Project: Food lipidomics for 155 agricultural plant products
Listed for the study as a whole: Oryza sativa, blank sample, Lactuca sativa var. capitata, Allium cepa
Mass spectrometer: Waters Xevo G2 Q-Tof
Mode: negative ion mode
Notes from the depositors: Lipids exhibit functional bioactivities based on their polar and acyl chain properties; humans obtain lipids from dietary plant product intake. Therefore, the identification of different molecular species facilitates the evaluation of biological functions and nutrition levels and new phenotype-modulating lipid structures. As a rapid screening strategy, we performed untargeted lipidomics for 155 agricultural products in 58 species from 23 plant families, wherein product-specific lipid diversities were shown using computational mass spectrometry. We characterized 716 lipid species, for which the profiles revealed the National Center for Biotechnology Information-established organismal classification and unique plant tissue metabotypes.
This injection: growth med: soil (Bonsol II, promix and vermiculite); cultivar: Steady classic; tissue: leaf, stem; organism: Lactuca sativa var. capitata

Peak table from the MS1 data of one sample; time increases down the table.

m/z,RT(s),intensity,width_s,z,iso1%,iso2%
694.459,506,5.2e2,6,-,-,-
769.424,506,3.2e2,3,-,-,-
791.419,506,3.2e2,2,-,-,-
793.431,506,3.1e2,2,-,-,-
729.426,506,3.0e2,2,-,-,-
739.452,506,2.2e2,3,-,-,-
1000.821,506,2.1e2,2,-,-,-
756.444,507,3.9e2,1,-,-,-
142.883,507,3.5e2,1,-,-,-
734.455,507,3.4e2,2,-,-,-
139.005,507,2.1e2,2,-,-,-
322.713,507,2.3e2,2,-,-,-
780.467,507,1.9e2,2,-,-,-
144.876,507,2.8e2,2,-,-,-
952.496,507,2.0e2,1,-,-,-
769.442,508,2.6e2,2,-,-,-
938.517,508,1.6e2,3,-,-,-
123.056,509,2.9e2,3,-,-,-
694.448,509,5.9e2,1,-,-,-
106.044,509,3.0e2,2,-,-,-
758.476,510,1.7e2,2,-,-,-
673.481,510,2.8e2,4,-,-,-
322.720,510,2.4e2,2,-,-,-
142.882,511,7.0e2,2,-,-,-
778.435,511,2.0e2,3,-,-,-
139.006,511,1.6e2,2,-,-,-
106.040,511,2.3e2,1,-,-,-
136.050,511,1.7e2,2,-,-,-
813.398,511,1.7e2,3,-,-,-
169.878,511,1.6e2,4,-,-,-
770.441,511,1.5e2,4,-,-,-
197.808,512,3.6e2,1,-,-,-
939.535,512,2.1e2,3,-,-,-
756.461,512,3.1e2,2,-,-,-
1012.841,512,1.6e2,2,-,-,-
137.008,512,2.4e2,2,-,-,-
187.942,512,1.8e2,3,-,-,-
138.020,512,1.6e2,2,-,-,-
734.458,513,1.9e2,2,-,-,-
142.886,513,3.9e2,1,-,-,-
